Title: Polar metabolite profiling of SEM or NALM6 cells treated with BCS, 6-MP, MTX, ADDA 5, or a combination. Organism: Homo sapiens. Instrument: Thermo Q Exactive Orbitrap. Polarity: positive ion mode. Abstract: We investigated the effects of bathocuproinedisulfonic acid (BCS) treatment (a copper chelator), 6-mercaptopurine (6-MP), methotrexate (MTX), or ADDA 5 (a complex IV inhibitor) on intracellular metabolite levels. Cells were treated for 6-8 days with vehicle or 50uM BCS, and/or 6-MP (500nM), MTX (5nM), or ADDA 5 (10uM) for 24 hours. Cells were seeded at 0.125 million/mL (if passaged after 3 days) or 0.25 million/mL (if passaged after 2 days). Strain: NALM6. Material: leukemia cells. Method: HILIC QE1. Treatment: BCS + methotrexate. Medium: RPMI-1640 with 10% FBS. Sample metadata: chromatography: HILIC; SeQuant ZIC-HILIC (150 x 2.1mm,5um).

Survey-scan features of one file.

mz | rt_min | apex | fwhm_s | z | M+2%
366.066 | 12.65 | 1.1e5 | 21 | - | -
448.362 | 12.65 | 3.7e4 | 84 | - | -
457.303 | 12.68 | 4.1e4 | 92 | - | -
595.244 | 12.68 | 3.2e4 | 31 | - | -
347.953 | 12.68 | 3.0e4 | 7 | - | -
411.377 | 12.68 | 2.9e4 | 16 | - | -
455.080 | 12.70 | 7.2e4 | 8 | - | -
525.083 | 12.70 | 3.8e4 | 18 | - | -
185.184 | 12.70 | 3.3e4 | 62 | - | -
456.231 | 12.70 | 3.3e4 | 21 | - | -
137.034 | 12.70 | 3.0e4 | 33 | - | -
172.982 | 12.70 | 2.9e4 | 12 | - | -
474.085 | 12.73 | 3.6e4 | 28 | - | -
208.060 | 12.73 | 3.3e4 | 23 | - | -
308.167 | 12.73 | 3.0e4 | 38 | - | -
136.050 | 12.73 | 2.7e4 | 36 | - | -
828.255 | 12.76 | 4.4e4 | 15 | - | -
100.076 | 12.76 | 3.5e4 | 59 | - | -
178.061 | 12.79 | 3.7e4 | 64 | - | -
242.175 | 12.79 | 2.9e4 | 69 | - | -
120.055 | 12.81 | 3.8e4 | 264 | - | -
533.292 | 12.81 | 2.8e4 | 26 | - | -
133.060 | 12.84 | 3.2e4 | 54 | - | -
163.133 | 12.84 | 3.0e4 | 10 | - | -
198.001 | 12.84 | 2.8e4 | 13 | - | -
440.943 | 12.87 | 3.1e4 | 38 | - | -
125.084 | 12.90 | 5.5e5 | 20 | - | -
126.093 | 12.90 | 1.1e5 | 23 | - | -
124.124 | 12.90 | 1.0e5 | 39 | - | -
286.248 | 12.90 | 5.9e4 | 187 | - | -
91.050 | 12.90 | 5.9e4 | 103 | - | -
87.055 | 12.90 | 5.6e4 | 66 | - | -
145.060 | 12.90 | 4.2e4 | 10 | - | -
144.076 | 12.90 | 4.2e4 | 16 | - | -
234.982 | 12.90 | 4.1e4 | 16 | - | -
198.185 | 12.90 | 3.6e4 | 92 | - | -
89.107 | 12.90 | 3.5e4 | 18 | - | -
103.050 | 12.90 | 3.4e4 | 16 | - | -
227.066 | 12.90 | 3.2e4 | 23 | - | -
254.121 | 12.90 | 2.8e4 | 26 | - | -
227.183 | 12.90 | 2.8e4 | 61 | - | -
123.079 | 12.92 | 5.0e4 | 33 | - | -
84.055 | 12.92 | 4.5e4 | 31 | - | -
206.055 | 12.92 | 3.9e4 | 122 | - | -
97.076 | 12.92 | 3.4e4 | 16 | - | -
124.098 | 12.92 | 3.4e4 | 18 | - | -
72.044 | 12.92 | 2.9e4 | 8 | - | -
206.044 | 12.92 | 2.9e4 | 43 | - | -
156.102 | 12.95 | 3.5e4 | 21 | - | -
270.115 | 12.95 | 2.7e4 | 18 | - | -
539.992 | 12.98 | 2.9e4 | 20 | - | -
399.346 | 13.01 | 3.5e4 | 94 | - | -
714.809 | 13.06 | 9.9e4 | 16 | - | -
714.725 | 13.06 | 9.2e4 | 8 | - | -
347.072 | 13.06 | 6.4e4 | 16 | - | -
520.262 | 13.06 | 2.9e4 | 15 | - | -
710.076 | 13.09 | 6.1e4 | 31 | - | -
145.170 | 13.09 | 4.0e4 | 28 | - | -
190.107 | 13.09 | 3.4e4 | 16 | - | -
714.641 | 13.12 | 1.1e5 | 7 | - | -
372.238 | 13.12 | 2.9e4 | 20 | - | -
779.698 | 13.14 | 6.1e4 | 30 | - | -
857.468 | 13.14 | 5.0e4 | 20 | - | -
779.334 | 13.14 | 3.4e4 | 15 | - | -
128.953 | 13.20 | 8.0e4 | 41 | - | -
124.098 | 13.20 | 4.7e4 | 18 | - | -
194.084 | 13.20 | 3.7e4 | 26 | - | -
615.032 | 13.20 | 3.4e4 | 12 | - | -
125.084 | 13.22 | 5.2e5 | 13 | - | -
304.066 | 13.22 | 2.8e5 | 15 | 1 | -
119.085 | 13.22 | 1.4e5 | 20 | - | -
367.134 | 13.22 | 1.3e5 | 13 | - | -
246.181 | 13.22 | 1.2e5 | 21 | - | -
124.050 | 13.22 | 1.0e5 | 18 | - | -
212.055 | 13.22 | 9.0e4 | 13 | - | -
665.127 | 13.22 | 8.3e4 | 10 | - | -
258.060 | 13.22 | 7.8e4 | 12 | - | -
714.473 | 13.22 | 6.6e4 | 5 | 2 | -
709.934 | 13.22 | 5.2e4 | 33 | - | -
162.066 | 13.22 | 4.0e4 | 56 | - | -
97.039 | 13.22 | 3.7e4 | 76 | - | -
128.107 | 13.22 | 3.4e4 | 54 | - | -
473.264 | 13.22 | 3.2e4 | 13 | - | -
240.050 | 13.22 | 2.9e4 | 13 | - | -
360.032 | 13.25 | 2.6e5 | 13 | 1 | -
366.040 | 13.25 | 2.1e5 | 15 | - | -
194.045 | 13.25 | 1.4e5 | 15 | - | -
276.071 | 13.25 | 1.3e5 | 12 | - | -
286.055 | 13.25 | 9.5e4 | 12 | - | -
388.022 | 13.25 | 7.8e4 | 15 | - | -
779.426 | 13.25 | 6.3e4 | 25 | - | -
255.097 | 13.25 | 5.2e4 | 57 | - | -
382.014 | 13.25 | 3.5e4 | 15 | - | -
124.072 | 13.25 | 3.2e4 | 26 | - | -
170.096 | 13.25 | 3.2e4 | 16 | - | -
190.061 | 13.25 | 3.1e4 | 30 | - | -
124.051 | 13.31 | 1.2e5 | 18 | - | -
124.094 | 13.31 | 9.6e4 | 82 | - | -
196.016 | 13.31 | 5.0e4 | 176 | - | -
338.071 | 13.31 | 3.0e4 | 11 | - | -
130.086 | 13.33 | 2.9e5 | 21 | - | -
403.048 | 13.33 | 4.4e4 | 15 | - | -
363.055 | 13.33 | 4.1e4 | 16 | - | -
445.177 | 13.33 | 3.3e4 | 59 | - | -
137.103 | 13.36 | 6.1e5 | 25 | - | -
270.148 | 13.36 | 6.8e4 | 49 | - | -
154.123 | 13.36 | 6.5e4 | 21 | - | -
84.081 | 13.36 | 5.0e4 | 43 | - | -
286.139 | 13.36 | 3.3e4 | 38 | - | -
90.094 | 13.36 | 2.9e4 | 15 | - | -
186.039 | 13.36 | 2.7e4 | 23 | - | -
125.084 | 13.39 | 6.0e5 | 15 | - | -
124.082 | 13.39 | 3.5e5 | 49 | - | -
103.086 | 13.39 | 8.3e4 | 13 | - | -
191.076 | 13.39 | 4.3e4 | 20 | - | -
127.086 | 13.39 | 4.0e4 | 82 | - | -
280.162 | 13.39 | 3.8e4 | 21 | - | -
136.100 | 13.39 | 3.6e4 | 18 | - | -
149.064 | 13.39 | 3.3e4 | 15 | - | -
97.076 | 13.39 | 3.3e4 | 23 | - | -
129.102 | 13.39 | 3.1e4 | 23 | - | -
231.097 | 13.39 | 3.1e4 | 26 | - | -
164.082 | 13.44 | 3.5e4 | 66 | - | -
168.011 | 13.44 | 2.7e4 | 53 | - | -
202.108 | 13.47 | 5.5e4 | 100 | - | -
352.168 | 13.47 | 2.8e4 | 26 | - | -
119.085 | 13.50 | 1.4e5 | 8 | - | -
126.093 | 13.50 | 1.0e5 | 39 | - | -
525.280 | 13.50 | 6.0e4 | 174 | - | -
170.096 | 13.50 | 3.2e4 | 39 | - | -
125.093 | 13.50 | 3.0e4 | 12 | - | -
183.040 | 13.50 | 2.8e4 | 18 | - | -
133.060 | 13.50 | 2.8e4 | 15 | - | -
203.102 | 13.53 | 2.1e5 | 59 | - | -
125.107 | 13.53 | 3.7e4 | 38 | - | -
336.023 | 13.53 | 3.7e4 | 26 | - | -
266.113 | 13.53 | 3.6e4 | 56 | - | -
259.088 | 13.53 | 3.1e4 | 51 | - | -
204.076 | 13.53 | 2.8e4 | 16 | - | -
286.097 | 13.53 | 2.7e4 | 23 | - | -
153.077 | 13.55 | 2.8e5 | 33 | - | -
734.981 | 13.55 | 6.7e4 | 26 | - | -
121.028 | 13.55 | 3.2e4 | 13 | - | -
72.044 | 13.55 | 3.0e4 | 51 | - | -
164.045 | 13.55 | 2.9e4 | 15 | - | -
170.044 | 13.55 | 2.8e4 | 56 | - | -
288.195 | 13.55 | 2.8e4 | 13 | - | -
100.063 | 13.58 | 5.1e5 | 23 | - | -
119.085 | 13.58 | 1.4e5 | 16 | - | -
73.076 | 13.58 | 5.5e4 | 38 | - | -
557.993 | 13.58 | 3.2e4 | 20 | - | -
242.065 | 13.58 | 3.0e4 | 31 | - | -
182.077 | 13.58 | 3.0e4 | 30 | - | -
298.127 | 13.58 | 2.9e4 | 10 | - | -
173.092 | 13.61 | 3.1e4 | 122 | - | -
473.264 | 13.61 | 3.0e4 | 43 | - | -
137.034 | 13.64 | 4.4e4 | 171 | - | -
202.143 | 13.64 | 3.9e4 | 100 | - | -
124.100 | 13.64 | 3.8e4 | 13 | - | -
366.066 | 13.66 | 4.6e4 | 15 | - | -
680.479 | 13.66 | 3.9e4 | 23 | - | -
190.061 | 13.66 | 3.1e4 | 33 | - | -
142.061 | 13.69 | 4.2e4 | 41 | - | -
558.987 | 13.69 | 3.3e4 | 15 | - | -
98.096 | 13.69 | 3.0e4 | 12 | - | -
363.010 | 13.69 | 2.8e4 | 10 | - | -
387.165 | 13.72 | 4.3e4 | 195 | - | -
329.005 | 13.72 | 3.9e4 | 31 | - | -
186.148 | 13.72 | 3.7e4 | 18 | - | -
448.363 | 13.72 | 3.0e4 | 31 | - | -
330.336 | 13.75 | 2.8e4 | 38 | - | -
206.045 | 13.77 | 2.9e4 | 18 | - | -
175.108 | 13.83 | 7.1e4 | 26 | - | -
520.262 | 13.83 | 2.7e4 | 20 | - | -
175.110 | 13.85 | 2.0e5 | 8 | - | -
207.109 | 13.85 | 1.1e5 | 30 | - | -
175.056 | 13.85 | 4.7e4 | 16 | - | -
115.086 | 13.85 | 3.1e4 | 20 | - | -
308.167 | 13.85 | 3.0e4 | 30 | - | -
191.045 | 13.85 | 2.8e4 | 26 | - | -
197.100 | 13.88 | 4.2e5 | 26 | - | -
219.082 | 13.88 | 1.7e5 | 23 | - | -
188.175 | 13.88 | 1.5e5 | 76 | - | -
119.085 | 13.88 | 1.5e5 | 10 | - | -
130.097 | 13.88 | 1.4e5 | 31 | - | -
126.093 | 13.88 | 8.4e4 | 11 | - | -
436.222 | 13.88 | 8.1e4 | 242 | - | -
184.130 | 13.88 | 8.0e4 | 25 | - | -
174.087 | 13.88 | 7.4e4 | 20 | - | -
138.105 | 13.88 | 7.1e4 | 16 | - | -
171.087 | 13.88 | 6.2e4 | 16 | - | -
157.108 | 13.88 | 5.9e4 | 26 | - | -
219.108 | 13.88 | 5.0e4 | 26 | - | -
253.096 | 13.88 | 3.9e4 | 30 | - | -
173.103 | 13.88 | 3.4e4 | 13 | - | -
371.171 | 13.88 | 3.4e4 | 179 | - | -
160.133 | 13.88 | 3.4e4 | 43 | - | -
136.050 | 13.88 | 2.9e4 | 21 | - | -
186.039 | 13.88 | 2.7e4 | 30 | - | -
176.116 | 13.91 | 4.2e5 | 26 | 1 | -
175.127 | 13.91 | 1.9e5 | 28 | - | -
175.180 | 13.91 | 6.9e4 | 25 | - | -
175.112 | 13.94 | 2.0e5 | 15 | - | -
70.065 | 13.94 | 7.8e4 | 25 | - | -
155.118 | 13.94 | 3.2e4 | 11 | - | -
121.028 | 13.94 | 2.9e4 | 18 | - | -
154.990 | 13.96 | 1.0e5 | 120 | - | -
191.113 | 13.96 | 7.9e4 | 28 | - | -
167.103 | 13.96 | 5.7e4 | 20 | - | -
185.118 | 13.96 | 4.7e4 | 23 | - | -
112.087 | 13.96 | 4.4e4 | 58 | - | -
220.060 | 13.96 | 3.7e4 | 13 | - | -
116.082 | 13.96 | 3.7e4 | 31 | - | -
198.104 | 13.96 | 3.6e4 | 18 | - | -
171.993 | 13.96 | 3.5e4 | 90 | - | -
213.074 | 13.96 | 3.4e4 | 21 | - | -
114.110 | 13.96 | 3.2e4 | 44 | - | -
272.185 | 13.96 | 3.1e4 | 16 | - | -
175.090 | 13.96 | 2.9e4 | 15 | - | -
322.031 | 13.96 | 2.8e4 | 36 | - | -
158.092 | 13.99 | 4.0e5 | 25 | - | -
184.124 | 13.99 | 2.2e5 | 25 | - | -
175.111 | 13.99 | 2.1e5 | 21 | - | -
111.066 | 13.99 | 1.2e5 | 44 | - | -
175.125 | 13.99 | 1.1e5 | 28 | - | -
175.129 | 13.99 | 1.0e5 | 23 | - | -
126.093 | 13.99 | 8.4e4 | 23 | - | -
229.091 | 13.99 | 4.0e4 | 23 | - | -
100.076 | 13.99 | 3.8e4 | 51 | - | -
428.036 | 13.99 | 3.8e4 | 18 | - | -
286.097 | 13.99 | 3.4e4 | 36 | - | -
132.077 | 13.99 | 3.4e4 | 28 | - | -
204.077 | 13.99 | 3.1e4 | 10 | - | -
225.196 | 13.99 | 3.0e4 | 33 | - | -
164.045 | 13.99 | 3.0e4 | 26 | - | -
242.066 | 13.99 | 2.9e4 | 23 | - | -
85.039 | 14.02 | 2.9e5 | 21 | - | -
153.077 | 14.02 | 2.6e5 | 36 | - | -
97.076 | 14.02 | 5.1e4 | 26 | - | -
146.092 | 14.02 | 3.5e4 | 21 | - | -
363.010 | 14.02 | 3.2e4 | 31 | - | -
313.118 | 14.02 | 3.1e4 | 8 | - | -
218.186 | 14.02 | 3.0e4 | 15 | - | -
445.177 | 14.02 | 2.7e4 | 35 | - | -
302.247 | 14.05 | 3.9e4 | 58 | - | -
122.084 | 14.05 | 3.6e4 | 38 | - | -
124.101 | 14.05 | 3.6e4 | 18 | - | -
185.136 | 14.05 | 3.4e4 | 25 | - | -
187.131 | 14.05 | 3.3e4 | 10 | - | -
182.009 | 14.05 | 3.0e4 | 51 | - | -
182.045 | 14.05 | 2.9e4 | 49 | - | -
73.076 | 14.07 | 3.9e4 | 18 | - | -
273.032 | 14.07 | 3.4e4 | 36 | - | -
143.045 | 14.07 | 3.0e4 | 28 | - | -
154.086 | 14.10 | 3.6e4 | 16 | - | -
503.907 | 14.13 | 4.2e4 | 90 | - | -
179.027 | 14.13 | 3.9e4 | 76 | - | -
117.113 | 14.13 | 3.7e4 | 125 | - | -
376.005 | 14.13 | 3.6e4 | 36 | - | -
113.034 | 14.13 | 3.5e4 | 176 | - | -
224.055 | 14.13 | 3.3e4 | 13 | - | -
139.123 | 14.16 | 6.4e5 | 21 | - | -
425.930 | 14.16 | 6.9e4 | 82 | - | -
508.002 | 14.16 | 2.8e4 | 82 | - | -
84.055 | 14.21 | 3.3e4 | 69 | - | -
259.088 | 14.21 | 3.1e4 | 21 | - | -
150.066 | 14.21 | 3.0e4 | 30 | - | -
442.037 | 14.21 | 3.0e4 | 26 | - | -
456.231 | 14.21 | 2.8e4 | 31 | - | -
347.953 | 14.24 | 4.2e4 | 72 | - | -
206.044 | 14.24 | 3.1e4 | 64 | - | -
260.185 | 14.27 | 3.0e4 | 30 | - | -
153.102 | 14.29 | 3.7e4 | 44 | - | -
170.044 | 14.29 | 3.1e4 | 46 | - | -
118.122 | 14.29 | 2.8e4 | 77 | - | -
234.917 | 14.29 | 2.8e4 | 21 | - | -
153.077 | 14.32 | 2.3e5 | 30 | - | -
88.021 | 14.32 | 4.2e4 | 89 | - | -
336.023 | 14.32 | 3.7e4 | 25 | - | -
125.084 | 14.35 | 6.7e5 | 13 | 1 | -
124.083 | 14.35 | 5.0e5 | 8 | - | -
124.082 | 14.35 | 4.8e5 | 18 | - | -
119.085 | 14.35 | 1.4e5 | 13 | - | -
124.124 | 14.35 | 1.3e5 | 21 | - | -
124.097 | 14.35 | 7.3e4 | 15 | - | -
110.060 | 14.35 | 3.8e4 | 133 | - | -
110.071 | 14.35 | 3.6e4 | 74 | - | -
166.032 | 14.35 | 3.0e4 | 18 | - | -
308.167 | 14.35 | 2.9e4 | 28 | - | -
182.045 | 14.35 | 2.8e4 | 15 | - | -
124.100 | 14.37 | 3.5e4 | 39 | - | -
161.082 | 14.37 | 3.4e4 | 51 | - | -
280.162 | 14.37 | 3.2e4 | 44 | - | -
302.244 | 14.40 | 3.2e4 | 10 | - | -
154.044 | 14.40 | 3.0e4 | 102 | - | -
182.081 | 14.43 | 3.2e4 | 18 | - | -
449.337 | 14.46 | 3.8e4 | 251 | - | -
164.070 | 14.48 | 3.4e4 | 21 | - | -
73.076 | 14.48 | 3.1e4 | 25 | - | -
172.169 | 14.54 | 2.8e4 | 15 | - | -
143.045 | 14.57 | 3.6e4 | 130 | - | -
153.091 | 14.57 | 2.9e4 | 10 | - | -
164.082 | 14.62 | 3.6e4 | 41 | - | -
167.034 | 14.68 | 3.1e4 | 15 | - | -
118.082 | 14.70 | 3.1e4 | 28 | - | -
456.231 | 14.70 | 2.7e4 | 26 | - | -
125.084 | 14.73 | 4.3e5 | 25 | - | -
119.085 | 14.73 | 1.7e5 | 13 | - | -
159.076 | 14.73 | 7.1e4 | 35 | - | -
137.046 | 14.73 | 3.8e4 | 30 | - | -
160.133 | 14.73 | 3.4e4 | 145 | - | -
442.036 | 14.73 | 3.1e4 | 12 | - | -
197.103 | 14.73 | 3.1e4 | 21 | - | -
200.164 | 14.73 | 3.1e4 | 43 | - | -
191.045 | 14.73 | 3.0e4 | 26 | - | -
196.133 | 14.73 | 2.8e4 | 28 | - | -
178.035 | 14.73 | 2.8e4 | 49 | - | -
124.050 | 14.76 | 8.9e4 | 28 | - | -
128.107 | 14.76 | 4.3e4 | 12 | - | -
150.066 | 14.76 | 3.8e4 | 18 | - | -
161.096 | 14.76 | 3.3e4 | 64 | - | -
98.096 | 14.76 | 3.3e4 | 26 | - | -
164.045 | 14.76 | 2.9e4 | 38 | - | -
87.055 | 14.76 | 2.8e4 | 20 | - | -
274.994 | 14.76 | 2.7e4 | 20 | - | -
734.980 | 14.79 | 3.2e4 | 21 | - | -
259.088 | 14.79 | 3.1e4 | 41 | - | -
121.028 | 14.79 | 2.9e4 | 41 | - | -
367.093 | 14.81 | 5.3e4 | 120 | - | -
197.001 | 14.87 | 2.9e4 | 25 | - | -
436.009 | 14.87 | 2.8e4 | 15 | - | -
409.072 | 14.90 | 1.9e5 | 16 | 1 | -
363.010 | 14.90 | 3.9e4 | 104 | - | -
445.177 | 14.90 | 3.5e4 | 69 | - | -
278.120 | 14.90 | 2.9e4 | 30 | - | -
130.097 | 14.90 | 2.9e4 | 20 | - | -
136.062 | 14.92 | 9.6e5 | 10 | - | -
99.079 | 14.92 | 7.8e5 | 10 | - | -
414.026 | 14.92 | 8.4e4 | 18 | - | -
126.093 | 14.92 | 7.1e4 | 12 | - | -
119.081 | 14.92 | 4.0e4 | 100 | - | -
286.097 | 14.92 | 3.2e4 | 21 | - | -
158.081 | 14.92 | 3.1e4 | 58 | - | -
375.937 | 14.92 | 2.9e4 | 30 | - | -
237.169 | 14.95 | 3.5e4 | 15 | - | -
121.076 | 14.95 | 3.3e4 | 77 | - | -
118.122 | 14.95 | 3.3e4 | 79 | - | -
267.083 | 14.95 | 3.0e4 | 28 | - | -
182.081 | 14.95 | 2.8e4 | 18 | - | -
327.139 | 14.98 | 4.1e4 | 49 | - | -
211.169 | 14.98 | 3.8e4 | 26 | - | -
381.170 | 14.98 | 3.3e4 | 110 | - | -
154.122 | 14.98 | 3.0e4 | 49 | - | -
368.164 | 15.03 | 3.9e4 | 97 | - | -
201.123 | 15.03 | 3.7e4 | 8 | - | -
191.045 | 15.03 | 3.2e4 | 15 | - | -
170.044 | 15.03 | 3.0e4 | 20 | - | -
180.109 | 15.03 | 2.7e4 | 23 | - | -
424.965 | 15.06 | 5.4e4 | 12 | - | -
302.244 | 15.06 | 3.8e4 | 41 | - | -
182.009 | 15.06 | 3.6e4 | 48 | - | -
169.133 | 15.06 | 3.0e4 | 20 | - | -
150.091 | 15.06 | 2.9e4 | 26 | - | -
194.084 | 15.09 | 3.5e4 | 43 | - | -
277.199 | 15.09 | 2.7e4 | 16 | - | -
130.086 | 15.11 | 3.4e4 | 66 | - | -
260.185 | 15.11 | 3.2e4 | 11 | - | -
209.055 | 15.11 | 3.1e4 | 35 | - | -
240.180 | 15.11 | 3.1e4 | 34 | - | -
284.206 | 15.11 | 2.8e4 | 15 | - | -
502.243 | 15.11 | 2.8e4 | 16 | - | -
99.079 | 15.14 | 8.2e5 | 51 | - | -
125.084 | 15.14 | 3.2e5 | 12 | - | -
124.082 | 15.14 | 2.5e5 | 38 | - | -
430.000 | 15.14 | 1.6e5 | 16 | - | -
124.050 | 15.14 | 7.4e4 | 26 | - | -
434.956 | 15.14 | 6.8e4 | 23 | - | -
126.093 | 15.14 | 5.4e4 | 13 | - | -
202.118 | 15.14 | 4.8e4 | 56 | - | -
478.919 | 15.14 | 4.6e4 | 16 | - | -
472.911 | 15.14 | 3.8e4 | 21 | - | -
97.039 | 15.14 | 3.7e4 | 72 | - | -
202.071 | 15.14 | 3.7e4 | 94 | - | -
197.001 | 15.14 | 3.3e4 | 28 | - | -
182.044 | 15.14 | 3.2e4 | 76 | - | -
208.060 | 15.14 | 3.0e4 | 31 | - | -
378.968 | 15.14 | 2.9e4 | 69 | - | -
456.938 | 15.17 | 2.4e5 | 21 | 1 | -
176.139 | 15.17 | 2.1e5 | 246 | - | -
153.102 | 15.17 | 2.9e4 | 92 | - | -
450.929 | 15.17 | 2.9e4 | 10 | - | -
198.055 | 15.17 | 2.8e4 | 33 | - | -
143.118 | 15.17 | 2.8e4 | 23 | - | -
124.082 | 15.20 | 2.0e5 | 26 | - | -
167.034 | 15.20 | 3.2e4 | 35 | - | -
193.122 | 15.22 | 3.0e4 | 12 | - | -
224.055 | 15.22 | 2.8e4 | 33 | - | -
197.103 | 15.25 | 4.3e4 | 61 | - | -
169.086 | 15.25 | 3.7e4 | 16 | - | -
72.044 | 15.25 | 3.1e4 | 49 | - | -
